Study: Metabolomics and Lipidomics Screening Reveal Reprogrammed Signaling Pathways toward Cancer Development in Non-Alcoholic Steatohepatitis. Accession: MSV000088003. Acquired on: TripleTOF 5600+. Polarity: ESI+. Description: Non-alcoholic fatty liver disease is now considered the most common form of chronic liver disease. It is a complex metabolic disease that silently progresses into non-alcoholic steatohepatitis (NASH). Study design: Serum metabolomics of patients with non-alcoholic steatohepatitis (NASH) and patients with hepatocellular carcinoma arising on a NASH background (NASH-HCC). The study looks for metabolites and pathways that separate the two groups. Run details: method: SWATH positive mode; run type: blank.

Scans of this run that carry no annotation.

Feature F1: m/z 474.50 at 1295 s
x:112.8950; rel:23
x:133.0847; rel:33
x:147.0652; rel:26
x:207.0321; rel:19
x:221.0851; rel:23
x:281.0486; rel:20
x:283.1767; rel:42
x:295.1029; rel:18
x:341.0171; rel:77
x:343.0163; rel:23
x:429.0862; rel:37
x:430.0838; rel:20
x:445.1175; rel:55
x:446.1177; rel:29
x:447.1096; rel:20
x:459.3065; rel:100
x:465.3766; rel:95
x:466.3827; rel:23

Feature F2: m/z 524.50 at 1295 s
x:147.0685; rel:15
x:221.0841; rel:13
x:281.0526; rel:100
x:282.0522; rel:32
x:283.0501; rel:24
x:326.9690; rel:14
x:327.2058; rel:19
x:341.0195; rel:16
x:415.0379; rel:22
x:503.1078; rel:44
x:503.3316; rel:58
x:504.1137; rel:18
x:504.3369; rel:20
x:508.5846; rel:27
x:509.4033; rel:29
x:519.1450; rel:25
x:520.1356; rel:18
x:522.5901; rel:26

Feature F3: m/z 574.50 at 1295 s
x:133.0854; rel:10
x:313.2781; rel:8
x:371.2277; rel:15
x:529.4580; rel:8
x:530.4716; rel:7
x:550.6274; rel:100
x:551.2202; rel:7
x:551.4990; rel:21
x:551.6318; rel:36
x:552.5063; rel:8
x:552.6295; rel:8
x:553.4294; rel:16
x:561.4989; rel:8
x:563.4596; rel:8
x:568.4338; rel:10
x:570.4529; rel:65
x:571.4597; rel:22
x:572.4730; rel:8

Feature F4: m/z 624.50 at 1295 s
x:221.0840; rel:19
x:281.0509; rel:19
x:355.0706; rel:67
x:356.0701; rel:24
x:357.0666; rel:19
x:499.2347; rel:22
x:555.3063; rel:20
x:605.4442; rel:11
x:607.4689; rel:16
x:610.1803; rel:100
x:611.1808; rel:61
x:611.3583; rel:47
x:612.1813; rel:61
x:612.3739; rel:26
x:613.1896; rel:16
x:614.1734; rel:12
x:614.4808; rel:31
x:615.4895; rel:11

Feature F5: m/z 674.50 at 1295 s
x:341.0184; rel:24
x:355.0725; rel:20
x:429.0945; rel:36
x:537.4760; rel:16
x:551.3327; rel:23
x:607.3886; rel:23
x:651.1127; rel:17
x:656.5417; rel:33
x:657.4320; rel:18
x:658.5173; rel:41
x:659.4899; rel:15
x:663.4577; rel:100
x:664.4620; rel:31
x:665.4617; rel:24
x:668.4666; rel:15
x:669.4124; rel:26
x:670.5535; rel:23
x:672.5133; rel:14

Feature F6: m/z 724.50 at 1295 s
x:184.0734; rel:26
x:701.4078; rel:28
x:701.5509; rel:21
x:702.3909; rel:26
x:702.5294; rel:51
x:703.3984; rel:39
x:703.5320; rel:36
x:704.5657; rel:26
x:705.3746; rel:23
x:705.5084; rel:100
x:706.5089; rel:64
x:707.4985; rel:61
x:708.3506; rel:20
x:708.5021; rel:27
x:719.5099; rel:44
x:720.5700; rel:22
x:721.4993; rel:49
x:722.5219; rel:38

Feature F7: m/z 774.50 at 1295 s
x:184.0729; rel:62
x:580.7939; rel:18
x:743.6330; rel:23
x:756.4398; rel:23
x:757.4556; rel:23
x:758.2173; rel:100
x:758.5761; rel:36
x:759.2242; rel:50
x:759.5729; rel:26
x:760.2196; rel:43
x:760.5892; rel:69
x:761.2294; rel:39
x:761.6064; rel:42
x:762.5796; rel:19
x:767.4952; rel:23
x:769.5419; rel:24
x:770.5479; rel:19
x:772.6035; rel:37

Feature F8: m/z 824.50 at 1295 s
x:184.0727; rel:60
x:442.6980; rel:50
x:468.5687; rel:47
x:603.7007; rel:100
x:605.7057; rel:65
x:607.6924; rel:79
x:608.6636; rel:55
x:609.6892; rel:50
x:626.6332; rel:64
x:629.5780; rel:61
x:800.5977; rel:56
x:804.6354; rel:98
x:806.6442; rel:52
x:810.5886; rel:93
x:812.6086; rel:97
x:815.6917; rel:84
x:816.6255; rel:86
x:817.7115; rel:53

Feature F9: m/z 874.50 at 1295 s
x:486.5588; rel:55
x:558.4905; rel:62
x:562.4785; rel:100
x:595.5269; rel:72
x:616.4540; rel:54
x:618.4437; rel:54
x:620.4466; rel:84
x:634.4103; rel:51
x:645.5756; rel:62
x:649.5646; rel:57
x:650.5167; rel:54
x:664.4867; rel:53
x:666.4874; rel:82
x:670.4785; rel:58
x:671.4451; rel:58
x:678.3994; rel:58
x:861.4969; rel:64
x:863.6208; rel:99

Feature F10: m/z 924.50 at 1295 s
x:632.4214; rel:38
x:634.4108; rel:57
x:689.4023; rel:53
x:692.3792; rel:92
x:694.3680; rel:70
x:706.3478; rel:63
x:708.3489; rel:61
x:710.3323; rel:46
x:714.3445; rel:48
x:768.3090; rel:40
x:782.2859; rel:48
x:810.2868; rel:38
x:826.2507; rel:40
x:842.2274; rel:40
x:906.2651; rel:68
x:907.5807; rel:45
x:917.7087; rel:39
x:922.0115; rel:100

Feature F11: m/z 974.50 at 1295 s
x:676.4187; rel:79
x:696.3703; rel:61
x:708.3428; rel:64
x:712.3265; rel:70
x:844.2552; rel:72
x:856.2252; rel:70
x:858.2218; rel:54
x:860.2465; rel:77
x:900.1995; rel:100
x:914.1872; rel:68
x:916.1517; rel:52
x:918.1625; rel:61
x:930.1573; rel:52
x:954.1865; rel:62
x:957.6301; rel:76
x:958.1542; rel:64
x:964.7383; rel:65
x:966.7936; rel:62

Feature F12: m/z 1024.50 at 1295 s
x:634.4078; rel:29
x:638.4209; rel:27
x:712.3600; rel:48
x:714.3509; rel:48
x:786.3012; rel:30
x:856.2364; rel:47
x:1001.1653; rel:32
x:1004.0900; rel:42
x:1005.7214; rel:28
x:1006.1010; rel:72
x:1006.6245; rel:72
x:1007.6158; rel:46
x:1008.0789; rel:55
x:1008.6687; rel:42
x:1010.0522; rel:74
x:1012.0648; rel:100
x:1016.1551; rel:32
x:1021.6639; rel:30

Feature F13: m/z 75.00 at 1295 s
x:51.0226; rel:3
x:53.0032; rel:14
x:53.0388; rel:11
x:58.0337; rel:5
x:59.0494; rel:100
x:60.0473; rel:11
x:60.0791; rel:5
x:61.0290; rel:8
x:63.0191; rel:3
x:65.0394; rel:8
x:68.0550; rel:5
x:69.0439; rel:23
x:70.0659; rel:6
x:72.0447; rel:7
x:72.0801; rel:5
x:73.0650; rel:3

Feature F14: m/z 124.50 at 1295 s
x:55.0543; rel:18
x:58.0646; rel:38
x:59.0485; rel:100
x:65.0387; rel:45
x:73.0633; rel:49
x:77.0372; rel:29
x:79.0536; rel:32
x:91.0538; rel:33
x:93.0571; rel:42
x:106.0644; rel:20
x:107.0670; rel:27
x:108.0794; rel:35
x:114.0921; rel:19
x:118.0847; rel:82
x:120.0771; rel:22
x:121.0292; rel:22
x:121.0900; rel:30
x:122.0957; rel:32

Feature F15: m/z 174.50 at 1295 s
x:57.0690; rel:9
x:59.0492; rel:14
x:73.0635; rel:16
x:91.0527; rel:11
x:102.0906; rel:11
x:112.8956; rel:12
x:117.0592; rel:10
x:135.0443; rel:12
x:135.1016; rel:17
x:143.0777; rel:10
x:149.0242; rel:29
x:158.0968; rel:13
x:158.1542; rel:100
x:159.0937; rel:10
x:159.1570; rel:10
x:163.0397; rel:13
x:163.1255; rel:14
x:172.1077; rel:11

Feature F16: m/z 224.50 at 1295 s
x:112.8955; rel:12
x:119.0853; rel:17
x:121.0311; rel:13
x:129.0684; rel:14
x:135.1157; rel:13
x:145.1007; rel:13
x:149.0229; rel:100
x:150.0290; rel:12
x:159.0676; rel:23
x:177.0555; rel:13
x:177.1289; rel:21
x:205.1589; rel:73
x:206.1629; rel:14
x:207.1706; rel:25
x:217.1082; rel:15
x:219.1764; rel:25
x:220.1816; rel:43
x:221.1877; rel:12

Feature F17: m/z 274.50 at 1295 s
x:121.0278; rel:4
x:149.0241; rel:100
x:150.0275; rel:21
x:205.0860; rel:6
x:256.3000; rel:7
x:270.2791; rel:5

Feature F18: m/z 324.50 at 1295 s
x:98.9838; rel:21
x:112.8963; rel:80
x:114.8926; rel:34
x:133.0921; rel:22
x:147.0796; rel:29
x:149.0215; rel:22
x:151.0978; rel:54
x:249.1894; rel:32
x:281.2126; rel:23
x:293.1910; rel:22
x:301.1409; rel:41
x:304.3011; rel:41
x:307.2527; rel:28
x:309.3031; rel:29
x:312.3608; rel:100
x:313.2418; rel:26
x:314.3398; rel:21
x:317.1136; rel:53

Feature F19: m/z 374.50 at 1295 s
x:73.0471; rel:16
x:112.8963; rel:19
x:129.0537; rel:15
x:133.0901; rel:15
x:149.0230; rel:100
x:167.0345; rel:23
x:195.1231; rel:28
x:266.9989; rel:37
x:338.3414; rel:38
x:339.3446; rel:24
x:351.2211; rel:19
x:355.0693; rel:77
x:356.0678; rel:21
x:357.0678; rel:18
x:368.3818; rel:12
x:371.0958; rel:22
x:371.2595; rel:18
x:372.1006; rel:13

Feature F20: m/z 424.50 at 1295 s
x:112.8955; rel:20
x:129.0191; rel:17
x:133.0861; rel:19
x:139.0026; rel:14
x:149.0256; rel:33
x:177.1138; rel:15
x:185.0824; rel:21
x:185.1173; rel:25
x:239.1519; rel:42
x:259.1527; rel:15
x:341.0172; rel:15
x:401.2626; rel:18
x:407.3354; rel:13
x:409.1815; rel:13
x:413.2220; rel:13
x:415.2809; rel:52
x:421.3525; rel:100
x:422.3549; rel:34

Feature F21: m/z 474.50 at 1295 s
x:133.0876; rel:31
x:147.0683; rel:25
x:207.0315; rel:21
x:283.1786; rel:61
x:341.0182; rel:75
x:342.0249; rel:23
x:429.0927; rel:51
x:430.0921; rel:27
x:431.0854; rel:29
x:445.1192; rel:81
x:446.1224; rel:33
x:447.1266; rel:23
x:459.3043; rel:96
x:460.3084; rel:21
x:461.3175; rel:20
x:463.1537; rel:24
x:465.3809; rel:100
x:466.3843; rel:35

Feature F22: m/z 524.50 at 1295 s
x:147.0667; rel:24
x:149.0530; rel:14
x:221.0861; rel:18
x:281.0533; rel:100
x:282.0546; rel:33
x:283.0497; rel:23
x:327.2075; rel:14
x:415.0375; rel:25
x:416.0421; rel:13
x:503.1129; rel:37
x:503.3359; rel:71
x:504.1171; rel:17
x:504.3442; rel:24
x:508.5819; rel:27
x:509.4090; rel:31
x:519.1464; rel:45
x:521.1371; rel:13
x:522.5966; rel:34

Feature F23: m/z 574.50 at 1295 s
x:112.8939; rel:8
x:133.0864; rel:11
x:371.1225; rel:9
x:371.2317; rel:12
x:550.6301; rel:100
x:551.5020; rel:26
x:551.6309; rel:53
x:552.4995; rel:14
x:552.6323; rel:15
x:553.4254; rel:10
x:556.4407; rel:15
x:561.3235; rel:10
x:563.4573; rel:12
x:566.5016; rel:12
x:567.3425; rel:8
x:569.4395; rel:13
x:570.4588; rel:62
x:571.4581; rel:23

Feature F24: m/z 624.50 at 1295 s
x:221.0842; rel:18
x:262.7587; rel:12
x:281.0521; rel:23
x:355.0694; rel:75
x:356.0701; rel:32
x:357.0696; rel:17
x:499.2365; rel:25
x:555.3023; rel:18
x:607.4590; rel:12
x:609.4454; rel:12
x:610.1835; rel:100
x:611.1812; rel:66
x:611.3602; rel:53
x:612.1834; rel:58
x:612.3736; rel:23
x:613.1817; rel:28
x:614.4799; rel:27
x:615.4903; rel:14

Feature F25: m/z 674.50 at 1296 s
x:341.0194; rel:18
x:355.0724; rel:22
x:425.3284; rel:15
x:429.0908; rel:38
x:430.0917; rel:14
x:523.4807; rel:16
x:551.3355; rel:17
x:607.3934; rel:14
x:651.4000; rel:14
x:656.5333; rel:26
x:657.4287; rel:16
x:658.5092; rel:35
x:660.5154; rel:18
x:661.5344; rel:16
x:663.4527; rel:100
x:664.4551; rel:36
x:670.6066; rel:14
x:671.5037; rel:16

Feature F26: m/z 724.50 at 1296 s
x:700.5941; rel:35
x:701.4181; rel:66
x:702.5402; rel:90
x:703.4228; rel:43
x:703.5425; rel:65
x:704.5532; rel:31
x:705.4981; rel:100
x:706.5121; rel:47
x:707.4984; rel:73
x:708.4941; rel:87
x:709.4590; rel:37
x:710.4739; rel:32
x:712.6094; rel:41
x:716.5924; rel:39
x:719.5067; rel:83
x:720.5346; rel:47
x:721.5075; rel:52
x:722.4839; rel:44

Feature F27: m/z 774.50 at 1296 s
x:184.0753; rel:71
x:559.8556; rel:30
x:582.7736; rel:42
x:584.7700; rel:30
x:743.6336; rel:31
x:752.5078; rel:29
x:753.4965; rel:39
x:754.6097; rel:45
x:758.2165; rel:100
x:758.5656; rel:43
x:759.2270; rel:94
x:760.2246; rel:81
x:760.5929; rel:79
x:761.2368; rel:28
x:761.5770; rel:90
x:762.5819; rel:42
x:764.5480; rel:34
x:772.5930; rel:47

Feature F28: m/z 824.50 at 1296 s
x:184.0734; rel:56
x:442.7058; rel:41
x:447.6551; rel:37
x:601.7068; rel:37
x:603.6976; rel:50
x:605.7063; rel:39
x:624.6371; rel:48
x:626.6347; rel:46
x:800.5728; rel:58
x:801.6654; rel:48
x:805.6318; rel:54
x:808.5752; rel:36
x:810.6147; rel:100
x:812.6039; rel:49
x:813.6701; rel:69
x:814.6464; rel:48
x:815.6984; rel:57
x:822.5466; rel:44

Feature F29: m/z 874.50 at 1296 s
x:546.5103; rel:78
x:562.4865; rel:63
x:594.5598; rel:78
x:611.4963; rel:58
x:616.4501; rel:65
x:634.4171; rel:59
x:649.5543; rel:71
x:654.5010; rel:60
x:664.4541; rel:64
x:666.4719; rel:96
x:670.4890; rel:63
x:774.4962; rel:57
x:776.4886; rel:79
x:857.6910; rel:65
x:860.7379; rel:100
x:865.5931; rel:63
x:866.6148; rel:58
x:872.6318; rel:63

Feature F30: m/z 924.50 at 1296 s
x:634.4349; rel:33
x:690.3913; rel:60
x:692.3795; rel:72
x:694.3769; rel:39
x:706.3604; rel:35
x:708.3540; rel:66
x:710.3379; rel:73
x:712.3447; rel:43
x:750.3499; rel:36
x:752.3294; rel:39
x:754.3287; rel:39
x:768.3088; rel:45
x:784.2995; rel:40
x:788.2747; rel:34
x:840.2515; rel:33
x:842.2466; rel:55
x:904.6697; rel:40
x:922.0096; rel:100
